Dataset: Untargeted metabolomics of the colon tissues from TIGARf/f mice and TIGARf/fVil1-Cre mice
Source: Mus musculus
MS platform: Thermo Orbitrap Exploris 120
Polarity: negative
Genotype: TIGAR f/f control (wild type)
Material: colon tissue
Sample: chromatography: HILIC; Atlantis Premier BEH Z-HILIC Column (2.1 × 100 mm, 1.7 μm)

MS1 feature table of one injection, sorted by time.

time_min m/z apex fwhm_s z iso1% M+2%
0.82 285.1262 3.9e5 8 - - -
0.83 217.0176 1.3e6 4 1 11 5
0.83 105.0710 9.3e5 2 1 13 -
0.83 283.0700 3.9e5 5 - - -
0.85 401.1634 3.3e5 8 - - -
0.85 168.9894 2.0e6 3 - - -
0.85 178.8804 3.5e5 2 - - -
0.86 105.0710 9.4e5 9 - - -
0.86 146.9084 6.3e5 4 - - -
0.86 126.9050 4.1e5 6 - - -
0.87 203.9972 8.5e5 4 1 7 6
0.87 572.2184 3.6e5 17 - - -
0.88 129.0557 1.5e6 4 - - -
0.90 168.9894 2.2e6 4 - - -
0.92 89.0244 5.8e5 12 - - -
0.92 468.3046 4.0e5 30 - - -
0.93 157.0870 4.7e5 9 - - -
0.93 492.2577 3.4e5 14 - - -
0.93 173.1183 4.3e5 4 1 10 -
0.94 233.0125 2.2e6 3 1 9 5
0.94 467.3012 1.4e6 31 - - -
0.94 126.9050 4.7e5 2 - - -
0.95 231.0639 1.2e6 9 - - -
0.95 146.9660 2.5e6 7 - - -
0.95 199.9967 6.1e5 7 - - -
0.95 173.1183 3.8e5 12 - - -
0.96 251.1289 4.9e5 11 - - -
0.96 257.0780 7.3e5 11 - - -
0.97 249.0075 5.8e5 3 1 10 -
0.97 153.9816 4.1e5 1 - - -
0.98 168.9894 2.1e6 4 - - -
0.98 80.9652 6.9e5 1 - - -
0.99 139.0764 5.3e5 1 - - -
0.99 153.9816 1.7e6 4 - - -
0.99 349.0018 1.2e6 4 1 17 7
1.01 80.9652 9.2e5 2 - - -
1.02 212.0023 2.9e6 3 1 11 5
1.02 80.9652 8.1e5 4 - - -
1.04 268.0439 2.6e6 4 1 11 3
1.04 87.0087 6.4e5 1 - - -
